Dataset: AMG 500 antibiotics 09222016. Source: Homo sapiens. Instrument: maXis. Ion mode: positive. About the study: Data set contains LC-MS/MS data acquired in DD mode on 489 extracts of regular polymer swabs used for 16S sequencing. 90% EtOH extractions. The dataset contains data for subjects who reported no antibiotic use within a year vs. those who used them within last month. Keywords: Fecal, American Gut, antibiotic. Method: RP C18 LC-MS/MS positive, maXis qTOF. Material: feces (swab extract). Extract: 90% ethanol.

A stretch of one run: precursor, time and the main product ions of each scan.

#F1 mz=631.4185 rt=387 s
peaks = [(87.045,3),(156.101,2),(169.098,2),(201.104,2),(311.300,3),(363.167,4),(568.424,5),(569.429,3),(572.425,3),(629.427,57),(631.419,100)]

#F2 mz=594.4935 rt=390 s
peaks = [(311.294,100),(312.298,19),(313.308,4),(549.434,7),(594.496,73)]

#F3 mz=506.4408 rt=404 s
peaks = [(81.069,8),(85.102,6),(97.100,6),(155.069,4),(209.153,10),(219.121,8),(237.118,5),(271.212,9),(277.220,5),(283.268,18),(311.294,100),(312.296,42),(313.292,5),(337.198,6),(345.336,4),(399.390,5),(457.436,8),(461.386,4),(462.354,4),(504.295,5),(504.475,10),(506.443,10)]

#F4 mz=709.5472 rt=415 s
peaks = [(89.059,10),(133.086,9),(311.301,6),(339.326,100),(340.330,42),(341.331,6),(536.540,11),(707.478,4)]

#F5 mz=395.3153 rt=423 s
peaks = [(83.087,8),(109.102,7),(147.120,13),(169.097,3),(175.154,10),(177.120,7),(221.124,5),(245.220,7),(314.286,7),(393.215,12),(393.327,19),(395.313,100)]

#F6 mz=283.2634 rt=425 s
peaks = [(97.066,8),(109.100,10),(115.078,5),(125.103,15),(133.087,7),(163.113,15),(167.136,3),(171.174,6),(193.159,8),(283.261,100)]

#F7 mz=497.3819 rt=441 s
peaks = [(81.069,4),(95.088,4),(97.102,20),(98.984,31),(111.111,5),(125.134,3),(129.057,4),(131.090,3),(151.150,3),(152.109,2),(155.010,5),(165.163,4),(190.126,3),(200.930,3),(211.224,2),(229.049,3),(249.252,3),(259.248,2),(271.170,3),(319.335,3),(495.456,2),(497.383,100)]

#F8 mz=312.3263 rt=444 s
peaks = [(93.071,12),(102.092,10),(116.103,7),(117.075,8),(125.097,8),(143.081,9),(173.092,9),(175.115,10),(207.174,6),(259.207,9),(294.236,5),(312.323,100)]

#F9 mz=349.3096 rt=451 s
peaks = [(107.083,7),(111.044,7),(123.114,8),(133.084,8),(143.085,16),(163.144,7),(179.138,11),(195.119,9),(198.135,6),(209.132,6),(211.168,5),(244.932,8),(349.308,100)]

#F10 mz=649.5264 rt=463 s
peaks = [(89.061,5),(161.131,4),(283.263,5),(311.294,5),(367.357,100),(368.363,29),(508.512,10)]

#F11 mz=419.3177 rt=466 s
peaks = [(85.102,44),(86.103,8),(98.983,5),(105.065,5),(121.031,7),(127.148,20),(135.158,6),(149.023,100),(150.026,7),(151.076,6),(161.131,5),(165.167,4),(167.031,9),(192.160,6),(205.138,5),(275.168,7),(292.194,4),(293.174,10),(311.293,5),(417.323,5)]

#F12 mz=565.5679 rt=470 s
peaks = [(125.097,5),(133.067,5),(157.107,4),(205.106,4),(279.227,7),(281.295,28),(282.279,100),(283.282,14),(284.280,4),(298.270,8),(299.305,27),(301.311,5),(307.280,4),(309.328,28),(310.309,82),(311.315,23),(327.344,27),(328.337,7),(462.399,4),(565.570,55)]

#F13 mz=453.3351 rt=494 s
peaks = [(79.053,5),(93.072,7),(98.984,36),(116.994,7),(123.117,6),(135.122,5),(143.081,8),(143.130,6),(187.036,94),(187.999,8),(188.039,7),(205.028,6),(229.178,5),(239.146,7),(254.250,5),(281.232,5),(283.300,7),(297.175,5),(367.344,5),(450.405,17),(451.395,6),(453.332,100)]

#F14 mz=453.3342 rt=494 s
peaks = [(87.030,6),(93.069,8),(98.984,75),(116.978,6),(116.994,6),(135.122,8),(173.096,7),(177.159,6),(187.010,6),(187.037,100),(187.072,6),(188.039,9),(189.042,6),(205.046,6),(206.055,7),(227.181,6),(282.284,9),(364.778,6),(427.490,6),(450.386,8),(451.370,6),(453.332,57)]

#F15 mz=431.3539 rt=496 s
peaks = [(98.984,100),(116.994,10),(151.074,6),(165.091,8),(167.070,5),(429.371,13),(431.350,11)]

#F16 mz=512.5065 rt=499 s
peaks = [(176.961,9),(242.248,14),(252.267,12),(270.276,22),(271.281,10),(284.294,4),(288.294,11),(476.482,4),(494.492,100),(495.497,28),(512.502,27)]

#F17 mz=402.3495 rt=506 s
peaks = [(83.086,5),(109.065,5),(121.067,6),(123.045,3),(136.052,24),(137.059,37),(138.067,18),(147.043,2),(149.095,9),(150.065,7),(151.069,3),(159.080,2),(163.074,4),(172.122,3),(177.091,42),(189.064,2),(191.104,6),(202.140,2),(277.167,2),(277.296,2),(400.374,4),(402.349,100)]

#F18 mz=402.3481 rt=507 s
peaks = [(81.071,2),(108.056,3),(121.063,2),(123.049,2),(136.052,13),(137.060,42),(138.066,12),(150.068,4),(151.073,2),(163.073,4),(164.078,2),(177.090,21),(178.095,3),(191.102,3),(387.275,2),(400.371,3),(402.349,100)]

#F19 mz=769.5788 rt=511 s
peaks = [(117.091,4),(227.200,4),(311.295,100),(312.298,17),(767.636,51),(769.582,97)]

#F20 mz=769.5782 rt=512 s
peaks = [(311.295,100),(312.299,20),(767.636,38),(769.580,71)]

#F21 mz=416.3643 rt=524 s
peaks = [(123.081,5),(150.068,8),(151.075,72),(152.080,7),(177.091,7),(191.107,15),(205.121,5),(416.365,100)]

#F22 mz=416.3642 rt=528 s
peaks = [(122.072,4),(123.080,9),(150.067,15),(151.075,100),(152.080,16),(177.090,8),(191.106,17),(416.364,96)]

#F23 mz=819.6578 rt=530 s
peaks = [(227.201,10),(255.232,100),(256.235,15),(283.263,91),(284.266,15),(311.296,13),(312.298,5)]

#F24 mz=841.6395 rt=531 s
peaks = [(255.232,5),(256.236,2),(283.262,5),(284.265,4),(285.266,1),(297.282,1),(311.297,1),(837.684,3),(838.688,2),(839.686,1),(841.639,100)]

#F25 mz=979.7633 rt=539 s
peaks = [(255.232,35),(256.235,7),(283.264,100),(284.266,20),(285.268,4),(311.295,30),(312.298,6)]

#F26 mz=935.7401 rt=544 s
peaks = [(255.231,14),(283.263,100),(284.267,16),(311.295,14)]

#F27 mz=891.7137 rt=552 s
peaks = [(255.231,14),(283.263,100),(284.266,18),(311.295,15)]

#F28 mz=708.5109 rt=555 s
peaks = [(251.046,11),(283.260,4),(327.078,25),(328.082,6),(383.143,21),(384.141,5),(439.205,40),(440.210,11),(495.265,100),(496.269,24),(497.272,7),(551.325,15),(607.386,23),(608.386,7),(663.453,55),(664.456,32),(665.452,6)]

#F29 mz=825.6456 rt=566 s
peaks = [(256.219,1),(283.264,5),(284.263,1),(285.268,1),(312.295,2),(313.297,1),(603.408,1),(802.929,1),(821.688,1),(822.688,1),(825.644,100)]

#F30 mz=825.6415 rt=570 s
peaks = [(255.229,1),(283.262,4),(284.266,2),(311.296,2),(821.687,1),(822.678,1),(822.723,1),(825.642,100)]

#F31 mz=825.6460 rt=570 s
peaks = [(283.262,3),(284.265,2),(301.074,1),(311.287,1),(569.404,1),(821.687,2),(825.642,100)]

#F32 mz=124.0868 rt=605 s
peaks = [(83.059,5),(124.086,100)]

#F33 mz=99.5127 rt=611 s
peaks = [(76.933,15),(89.004,25),(96.895,19),(97.011,100),(97.121,13),(98.008,39)]

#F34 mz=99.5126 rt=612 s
peaks = [(78.999,6),(88.003,10),(88.082,6),(89.002,12),(96.008,20),(97.010,100),(98.011,12)]

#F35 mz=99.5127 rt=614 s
peaks = [(87.004,54),(87.980,4),(88.004,25),(89.004,6),(96.010,100),(97.010,68),(98.008,20)]

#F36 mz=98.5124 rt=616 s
peaks = [(87.007,29),(90.947,13),(95.006,9),(96.009,100)]

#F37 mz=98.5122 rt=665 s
peaks = [(87.004,100),(90.946,20),(95.012,12),(96.010,43)]

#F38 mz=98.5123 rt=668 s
peaks = [(74.952,9),(78.000,15),(86.007,18),(86.966,4),(87.006,66),(87.049,18),(96.010,100)]

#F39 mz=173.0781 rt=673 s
peaks = [(90.905,9),(103.955,11),(125.962,15),(130.965,13),(131.929,28),(131.974,10),(132.001,7),(148.013,12),(148.978,23),(149.940,27),(150.012,9),(151.939,10),(167.953,27),(173.076,100)]

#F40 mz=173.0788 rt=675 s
peaks = [(84.963,11),(89.940,7),(90.902,29),(117.960,5),(118.945,6),(126.918,8),(130.970,6),(131.928,21),(144.991,4),(148.980,7),(149.940,28),(150.015,9),(150.935,5),(154.965,7),(167.950,13),(173.077,100)]

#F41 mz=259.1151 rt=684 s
peaks = [(133.066,13),(200.172,11),(201.164,9),(235.867,9),(257.243,6),(259.116,100)]

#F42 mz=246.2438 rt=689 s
peaks = [(84.080,7),(88.078,9),(135.121,13),(147.082,11),(167.103,8),(183.174,7),(202.127,5),(228.235,6),(246.244,100)]

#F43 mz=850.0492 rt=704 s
peaks = [(212.916,5),(245.937,15),(246.919,6),(247.941,6),(283.263,100),(284.266,12),(311.295,92),(312.297,24),(319.930,5),(523.950,4),(543.955,4),(675.979,7),(808.001,81),(809.006,18),(850.058,6)]

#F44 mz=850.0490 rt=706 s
peaks = [(175.986,4),(227.927,4),(236.956,4),(245.936,7),(246.921,5),(283.262,100),(284.264,23),(311.295,83),(312.295,13),(313.303,4),(563.969,6),(675.972,10),(695.988,6),(807.999,87),(809.006,21),(810.009,5)]

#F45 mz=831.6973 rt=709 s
peaks = [(283.263,97),(284.266,14),(311.294,100),(312.297,19)]

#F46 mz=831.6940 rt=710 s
peaks = [(283.263,100),(284.266,18),(311.294,100),(312.296,19)]

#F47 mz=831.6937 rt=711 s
peaks = [(283.263,100),(284.266,16),(311.294,93),(312.296,19)]

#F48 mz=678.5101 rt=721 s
peaks = [(95.086,6),(268.263,7),(536.541,26),(537.489,100),(538.491,31),(539.497,4)]

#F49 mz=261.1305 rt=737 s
peaks = [(179.131,15),(198.186,15),(216.135,10),(226.891,14),(259.115,11),(261.132,100)]

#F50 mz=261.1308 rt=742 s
peaks = [(80.949,11),(97.067,18),(158.959,11),(202.111,14),(203.175,11),(225.991,13),(231.896,28),(236.882,15),(237.191,11),(259.092,8),(261.131,100)]
